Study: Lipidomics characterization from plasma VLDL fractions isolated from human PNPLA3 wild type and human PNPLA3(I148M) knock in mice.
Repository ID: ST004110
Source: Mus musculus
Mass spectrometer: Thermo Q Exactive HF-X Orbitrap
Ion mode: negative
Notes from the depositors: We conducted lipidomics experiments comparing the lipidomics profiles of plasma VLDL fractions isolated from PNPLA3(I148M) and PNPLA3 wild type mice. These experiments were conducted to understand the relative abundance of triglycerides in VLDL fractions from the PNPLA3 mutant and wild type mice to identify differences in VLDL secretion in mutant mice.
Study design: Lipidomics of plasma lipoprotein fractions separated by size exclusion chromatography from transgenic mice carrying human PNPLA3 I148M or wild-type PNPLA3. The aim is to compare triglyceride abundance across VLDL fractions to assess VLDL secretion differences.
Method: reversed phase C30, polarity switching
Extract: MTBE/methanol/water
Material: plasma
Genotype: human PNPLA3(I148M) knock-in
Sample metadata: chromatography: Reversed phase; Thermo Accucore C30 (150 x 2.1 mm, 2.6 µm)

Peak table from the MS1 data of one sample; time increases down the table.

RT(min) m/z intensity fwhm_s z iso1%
23.72 247.7945 8.9e4 15 - -
23.73 663.6676 1.1e5 11 - -
23.73 257.1257 1.0e5 37 - -
23.73 401.9256 9.9e4 6 - -
23.73 249.2191 9.7e4 14 - -
23.73 490.8586 9.6e4 15 - -
23.73 400.1091 9.6e4 15 - -
23.73 237.0879 8.3e4 16 - -
23.73 677.6820 8.1e4 7 - -
23.75 567.5370 1.0e5 16 - -
23.76 427.1567 1.1e5 11 - -
23.78 280.0901 1.7e5 70 - -
23.78 544.9670 1.4e5 20 - -
23.78 588.8353 1.3e5 6 - -
23.78 314.1091 9.9e4 4 - -
23.78 399.1506 9.0e4 6 - -
23.79 482.4668 1.4e5 55 - -
23.79 525.4713 1.3e5 12 - -
23.79 579.5731 1.0e5 36 - -
23.79 300.9762 9.9e4 19 - -
23.81 793.6298 1.1e5 45 - -
23.81 458.8951 1.1e5 31 - -
23.81 919.9057 1.0e5 4 - -
23.81 313.1635 8.4e4 9 - -
23.82 249.0063 3.4e5 17 - -
23.82 508.8942 1.0e5 15 - -
23.82 384.0840 9.0e4 9 - -
23.84 514.9218 1.3e5 101 - -
23.84 710.6500 1.1e5 5 - -
23.84 572.8877 1.0e5 24 - -
23.84 470.9130 8.3e4 18 - -
23.85 594.9637 9.6e4 22 - -
23.85 836.8160 9.5e4 13 - -
23.87 269.1400 1.2e5 50 - -
23.87 557.5032 1.0e5 97 - -
23.88 229.9159 1.1e5 39 - -
23.88 247.0942 1.1e5 13 - -
23.88 506.8722 1.0e5 9 - -
23.88 250.1602 8.7e4 7 - -
23.88 456.8982 8.6e4 23 - -
23.88 341.1084 8.4e4 13 - -
23.88 317.9658 7.9e4 9 - -
23.89 262.0751 2.2e5 8 - -
23.89 346.8724 1.4e5 7 - -
23.89 586.8381 9.8e4 6 - -
23.89 613.5668 9.5e4 22 - -
23.89 510.4982 8.3e4 15 - -
23.89 294.9537 7.9e4 13 - -
23.91 399.9602 9.7e4 9 - -
23.91 719.5876 8.4e4 7 - -
23.92 246.1212 1.1e5 11 - -
23.94 244.1067 1.1e5 32 - -
23.95 813.5994 3.2e5 31 - -
23.95 653.6087 1.3e5 87 - -
23.95 390.8708 1.1e5 11 - -
23.95 598.5489 9.0e4 11 - -
23.95 572.8225 8.7e4 9 - -
23.97 375.1642 1.0e5 34 - -
23.98 253.0891 1.1e5 14 - -
23.98 737.5800 1.0e5 5 - -
24.00 248.9449 3.1e5 19 - -
24.01 204.9702 1.0e5 9 - -
24.01 371.1690 9.4e4 18 - -
24.03 248.9495 2.8e5 22 - -
24.03 864.8463 1.1e5 18 - -
24.03 200.9191 1.1e5 35 - -
24.03 239.1294 9.5e4 16 - -
24.03 247.7948 8.4e4 17 - -
24.03 454.4358 8.2e4 16 - -
24.03 606.8484 8.1e4 7 - -
24.04 257.1257 1.1e5 5 - -
24.04 247.0941 1.0e5 8 - -
24.04 496.4830 9.0e4 11 - -
24.06 317.9655 1.0e5 9 - -
24.07 250.9808 1.4e5 71 - -
24.07 248.8296 1.4e5 40 - -
24.07 838.9492 1.3e5 59 - -
24.07 426.9512 1.2e5 8 - -
24.07 522.9107 8.4e4 8 - -
24.07 264.9345 8.1e4 11 - -
24.08 656.8861 1.3e5 33 - -
24.08 457.1669 9.7e4 10 - -
24.08 255.1099 9.2e4 9 - -
24.10 736.5867 1.1e5 17 - -
24.10 724.8747 1.0e5 10 - -
24.10 521.9150 9.6e4 5 - -
24.10 439.8890 8.4e4 5 - -
24.11 315.1035 9.3e4 7 - -
24.11 201.1128 8.3e4 11 - -
24.13 248.9972 3.5e5 76 - -
24.13 248.9411 3.1e5 10 - -
24.13 362.8761 1.3e5 72 - -
24.13 702.5887 1.2e5 30 - -
24.13 331.1129 1.1e5 24 - -
24.13 553.5027 1.1e5 10 - -
24.14 249.0019 2.5e5 12 - -
24.14 714.6250 8.8e4 11 - -
24.16 313.0465 1.2e5 28 - -
24.16 565.5575 1.2e5 10 - -
24.17 208.0725 9.8e4 19 - -
24.19 243.0604 1.3e5 49 - -
24.19 492.8564 1.2e5 33 - -
24.19 467.9479 8.2e4 8 - -
24.20 224.9635 1.8e5 34 - -
24.20 304.1267 9.8e4 17 - -
24.20 595.5682 8.6e4 4 - -
24.22 557.8346 8.8e4 6 - -
24.22 439.8893 7.9e4 8 - -
24.23 315.0819 1.0e5 23 - -
24.23 344.0908 9.3e4 9 - -
24.23 253.0892 9.0e4 5 - -
24.24 248.8270 1.0e5 26 - -
24.24 567.5370 1.0e5 21 - -
24.24 390.8708 9.0e4 5 - -
24.24 570.8901 8.3e4 14 - -
24.26 838.9487 1.3e5 42 - -
24.26 258.1214 9.0e4 13 - -
24.27 836.8148 1.0e5 18 - -
24.27 230.0414 1.0e5 39 - -
24.27 466.9446 9.3e4 18 - -
24.29 249.0059 3.3e5 5 - -
24.29 482.4668 1.2e5 46 - -
24.29 780.7528 1.2e5 56 - -
24.29 456.8980 1.1e5 23 - -
24.29 458.8948 1.1e5 52 - -
24.29 586.8382 1.1e5 41 - -
24.29 317.9655 1.1e5 10 - -
24.29 737.5823 9.1e4 16 - -
24.30 427.1564 1.2e5 28 - -
24.32 864.8466 1.1e5 4 - -
24.33 221.1543 1.1e5 26 - -
24.33 236.9300 9.1e4 11 - -
24.35 525.4713 1.1e5 28 - -
24.35 358.0874 1.0e5 23 - -
24.35 440.4196 9.7e4 14 - -
24.35 649.6514 8.3e4 5 - -
24.35 444.9741 7.8e4 6 - -
24.36 229.9375 1.2e5 41 - -
24.36 250.9646 1.1e5 7 - -
24.36 656.8863 1.0e5 16 - -
24.36 247.7948 9.1e4 8 - -
24.36 213.0991 8.3e4 18 - -
24.38 250.1604 9.8e4 34 - -
24.39 383.3534 1.0e5 25 - -
24.39 521.9148 8.8e4 34 - -
24.39 568.8918 8.5e4 5 - -
24.41 496.4827 9.6e4 4 - -
24.41 727.6006 9.5e4 12 - -
24.42 569.5142 2.6e5 39 - -
24.42 668.6274 2.5e5 119 - -
24.42 311.1692 2.0e5 73 - -
24.42 278.1110 1.4e5 41 - -
24.42 257.1256 1.3e5 24 - -
24.42 399.1503 1.1e5 13 - -
24.42 584.8414 9.5e4 40 - -
24.42 342.0534 9.1e4 7 - -
24.44 224.9656 2.0e5 31 - -
24.44 891.8757 1.2e5 8 - -
24.44 399.9599 1.0e5 20 - -
24.44 710.6508 9.7e4 10 - -
24.44 497.4400 7.8e4 8 - -
24.45 249.0096 2.1e5 10 - -
24.47 719.5875 1.2e5 17 - -
24.47 494.9709 1.0e5 26 - -
24.47 808.7855 9.9e4 17 - -
24.47 341.1083 9.4e4 7 - -
24.47 378.9184 9.4e4 6 - -
24.47 621.6197 8.3e4 9 - -
24.48 212.9790 2.4e5 140 - -
24.48 565.5574 1.3e5 58 - -
24.48 315.1427 9.7e4 15 - -
24.48 237.0875 8.5e4 7 - -
24.49 248.9409 3.4e5 19 - -
24.49 681.6401 1.3e5 7 - -
24.49 919.9064 9.8e4 8 - -
24.51 542.4864 1.8e5 10 - -
24.51 544.9671 9.9e4 16 - -
24.51 567.5374 9.0e4 9 - -
24.51 542.8555 8.6e4 14 - -
24.53 640.5958 2.6e5 151 - -
24.53 248.8292 1.0e5 30 - -
24.53 494.8523 1.0e5 8 - -
24.53 568.8907 8.3e4 8 - -
24.54 262.9896 1.0e5 9 - -
24.54 756.9455 9.2e4 15 - -
24.56 557.8343 2.0e5 24 - -
24.56 314.1090 1.0e5 18 - -
24.56 485.1626 9.1e4 6 - -
24.56 208.0494 8.1e4 7 - -
24.57 344.0910 1.1e5 15 - -
24.57 506.8725 9.4e4 11 - -
24.58 249.0017 3.4e5 19 - -
24.58 294.9824 2.8e5 155 - -
24.58 508.8941 1.0e5 15 - -
24.60 702.5887 1.4e5 30 - -
24.60 426.9853 1.2e5 12 - -
24.60 213.0991 1.1e5 35 - -
24.60 341.1583 9.6e4 11 - -
24.60 467.9479 8.0e4 14 - -
24.61 243.0604 1.1e5 15 - -
24.63 224.9619 2.1e5 24 - -
24.64 736.5859 1.3e5 28 - -
24.64 229.9159 1.1e5 22 - -
24.64 346.8722 1.0e5 21 - -
24.64 300.9760 8.7e4 25 - -
24.66 390.8707 1.0e5 12 - -
24.66 315.1035 1.0e5 16 - -
24.66 567.5368 9.9e4 12 - -
24.66 200.9190 9.2e4 10 - -
24.66 230.0414 9.2e4 10 - -
24.66 457.1671 8.7e4 11 - -
24.66 208.0725 8.3e4 18 - -
24.67 264.9345 1.1e5 19 - -
24.67 727.6013 1.1e5 11 - -
24.69 317.9655 9.5e4 6 - -
24.69 315.1430 7.8e4 8 - -
24.70 814.6021 1.7e5 66 - -
24.72 248.9456 2.5e5 13 - -
24.72 544.9670 1.1e5 6 - -
24.72 244.1068 1.0e5 25 - -
24.73 529.4723 1.4e5 43 - -
24.73 472.9363 1.3e5 54 - -
24.73 466.9446 1.2e5 41 - -
24.73 315.0819 1.1e5 13 - -
24.73 710.6507 8.4e4 10 - -
24.74 236.9300 1.3e5 27 - -
24.74 892.8768 1.3e5 6 - -
24.74 304.1266 8.6e4 3 - -
24.74 496.4833 8.4e4 5 - -
24.76 249.0041 3.0e5 19 - -
24.76 352.8543 1.6e5 10 - -
24.76 273.1207 1.3e5 99 - -
24.76 202.9180 1.1e5 23 - -
24.76 498.7855 1.1e5 10 - -
24.76 919.9061 1.1e5 6 - -
24.76 399.9603 9.6e4 10 - -
24.76 510.8817 8.1e4 5 - -
24.76 286.1162 8.0e4 24 - -
24.77 541.4833 3.5e5 152 - -
24.77 371.1688 1.1e5 4 - -
24.77 331.1129 9.8e4 27 - -
24.79 333.9385 1.2e5 10 - -
24.79 439.8892 1.0e5 18 - -
24.79 231.0484 7.8e4 9 - -
24.82 276.1038 9.2e4 19 - -
24.82 510.4975 8.5e4 11 - -
24.83 500.9066 1.2e5 31 - -
24.83 299.1481 8.2e4 4 - -
24.85 385.9393 1.1e5 64 - -
24.85 492.8562 9.7e4 32 - -
24.85 314.1092 8.8e4 4 - -
24.86 798.6073 1.4e5 133 - -
24.86 358.0872 1.0e5 10 - -
24.86 390.8708 8.0e4 15 - -
24.88 262.1238 1.1e5 31 - -
24.88 852.9658 9.7e4 9 - -
24.88 344.0912 9.2e4 7 - -
24.88 681.6408 9.2e4 11 - -
24.88 525.4713 9.2e4 5 - -
24.88 572.8879 7.8e4 9 - -
24.89 257.1255 1.1e5 17 - -
24.89 808.7848 1.0e5 10 - -
24.89 365.1350 7.9e4 14 - -
24.90 594.9639 1.4e5 58 - -
24.90 539.5056 1.3e5 58 - -
24.90 702.5888 1.1e5 12 - -
24.90 248.8296 1.1e5 10 - -
24.90 444.9733 8.1e4 10 - -
24.92 514.4548 1.4e5 28 - -
24.92 294.1796 1.3e5 24 - -
24.92 570.5174 1.1e5 49 - -
24.93 386.1300 1.2e5 14 - -
24.93 378.9188 9.8e4 23 - -
24.93 485.1621 9.5e4 17 - -
24.93 919.9070 9.3e4 3 - -
24.95 262.0751 1.6e5 17 - -
24.95 243.0604 1.3e5 10 - -
24.95 249.1164 1.1e5 9 - -
24.95 384.0836 1.0e5 7 - -
24.95 202.9179 8.7e4 8 - -
24.95 532.9308 7.9e4 7 - -
24.96 797.6039 2.8e5 137 - -
24.96 507.2078 1.8e5 129 - -
24.96 529.4725 1.4e5 19 - -
24.96 891.8747 1.3e5 46 - -
24.96 482.4667 1.0e5 21 - -
24.96 836.8137 8.2e4 3 - -
24.96 506.8726 8.0e4 13 - -
24.98 426.9512 1.1e5 42 - -
24.98 653.6089 1.1e5 15 - -
24.98 595.5687 9.8e4 6 - -
24.99 248.9401 3.0e5 8 - -
24.99 737.5820 9.0e4 10 - -
24.99 864.8468 8.4e4 10 - -
25.01 361.1486 1.0e5 11 - -
25.02 793.6300 1.6e5 28 - -
25.02 241.0945 1.3e5 31 - -
25.02 454.4358 1.2e5 30 - -
25.02 579.5730 1.1e5 18 - -
25.02 249.0231 9.3e4 10 - -
25.02 371.1686 9.2e4 13 - -
25.04 224.9644 2.1e5 12 - -
25.04 440.4194 1.1e5 43 - -
25.04 248.8271 1.0e5 14 - -
25.04 230.0415 1.0e5 26 - -
25.04 567.5371 9.0e4 8 - -
25.04 200.9192 8.8e4 11 - -
25.04 229.9159 8.1e4 19 - -
25.05 249.0046 3.2e5 15 - -
25.05 248.9456 2.1e5 12 - -
25.05 258.1214 9.6e4 8 - -
25.07 570.8905 1.4e5 22 - -
25.07 236.1056 1.3e5 13 - -
25.08 262.9896 8.5e4 3 - -
25.09 248.9495 2.9e5 17 - -
25.09 510.4975 8.2e4 5 - -
25.11 656.8862 1.5e5 39 - -
25.11 736.5866 1.1e5 19 - -
25.11 780.7526 1.0e5 48 - -
25.11 497.4401 8.9e4 9 - -
25.12 456.8982 1.0e5 23 - -
25.14 248.7310 1.4e5 25 - -
25.14 808.7834 1.1e5 6 - -
25.14 544.9675 1.0e5 15 - -
25.14 598.5491 9.6e4 10 - -
25.15 399.9600 1.3e5 16 - -
25.17 594.9635 1.2e5 14 - -
25.17 570.5173 9.3e4 10 - -
25.17 304.1267 8.9e4 8 - -
25.18 247.0941 1.0e5 37 - -
25.18 249.1186 9.7e4 24 - -
25.18 588.8357 8.8e4 10 - -
25.18 556.8715 8.6e4 22 - -
25.18 578.8701 8.4e4 15 - -
25.20 413.0906 2.2e5 11 - -
25.20 224.9604 1.8e5 12 - -
25.20 793.6298 1.1e5 9 - -
25.20 586.8381 1.0e5 28 - -
25.20 250.9643 1.0e5 13 - -
25.20 514.9211 9.5e4 11 - -
25.20 626.5806 9.1e4 6 - -
25.20 522.9110 8.9e4 17 - -
25.20 244.1067 8.8e4 28 - -
25.20 468.4512 8.8e4 7 - -
25.20 542.8554 8.2e4 10 - -
25.21 458.8947 8.6e4 6 - -
25.23 702.5882 1.4e5 9 - -
25.23 292.0903 1.1e5 34 - -
25.23 510.8818 9.8e4 8 - -
25.23 286.1162 9.1e4 6 - -
25.23 508.8938 8.5e4 5 - -
25.23 836.8141 7.9e4 9 - -
25.23 510.4975 7.9e4 6 - -
25.24 383.1189 9.7e4 6 - -
25.25 838.9496 1.4e5 25 - -
25.25 344.0910 8.9e4 6 - -
25.25 313.0468 8.8e4 9 - -
25.25 593.5888 8.4e4 10 - -
25.27 300.0817 1.3e5 39 - -
25.27 262.0752 1.2e5 4 - -
25.27 323.0364 1.0e5 11 - -
25.27 384.0836 1.0e5 5 - -
25.27 257.1259 9.7e4 17 - -
25.28 249.0056 2.4e5 4 - -
25.28 570.8897 8.7e4 10 - -
25.28 485.1621 8.6e4 23 - -
25.28 756.9459 8.5e4 6 - -
25.28 327.0927 8.3e4 3 - -
25.30 278.1110 1.9e5 8 - -
25.31 224.9636 1.6e5 24 - -
25.31 243.0603 1.1e5 16 - -
25.31 314.1090 1.1e5 20 - -
25.31 213.0991 9.8e4 11 - -
25.31 246.1213 9.1e4 6 - -
25.31 334.9976 7.9e4 7 - -
25.33 231.1100 3.8e5 6 - -
25.33 253.0890 1.7e5 12 - -
25.33 381.1512 1.4e5 12 - -
25.33 202.9179 1.3e5 13 - -
25.33 792.8613 1.2e5 4 - -
25.33 219.1096 1.1e5 6 - -
25.33 317.1580 9.6e4 4 - -
25.33 361.1489 8.4e4 7 - -
25.33 325.1140 7.8e4 4 - -
25.34 386.1300 3.7e5 9 - -
25.34 656.8863 3.1e5 5 - -
25.34 371.1689 2.0e5 10 - -
25.34 344.1191 1.9e5 5 - -
25.34 397.1461 1.9e5 7 - -
25.34 258.1212 1.7e5 8 - -
25.34 347.1691 1.7e5 9 - -
25.34 311.0978 1.5e5 6 - -
25.34 373.1848 1.4e5 5 - -
25.34 385.1469 1.3e5 8 - -
25.34 275.1369 1.2e5 8 - -
25.34 385.9396 1.2e5 6 - -
25.34 345.1034 1.2e5 9 - -
25.34 285.9674 1.2e5 10 - -
25.34 375.0980 1.1e5 9 - -
25.34 412.8529 1.1e5 6 3 56
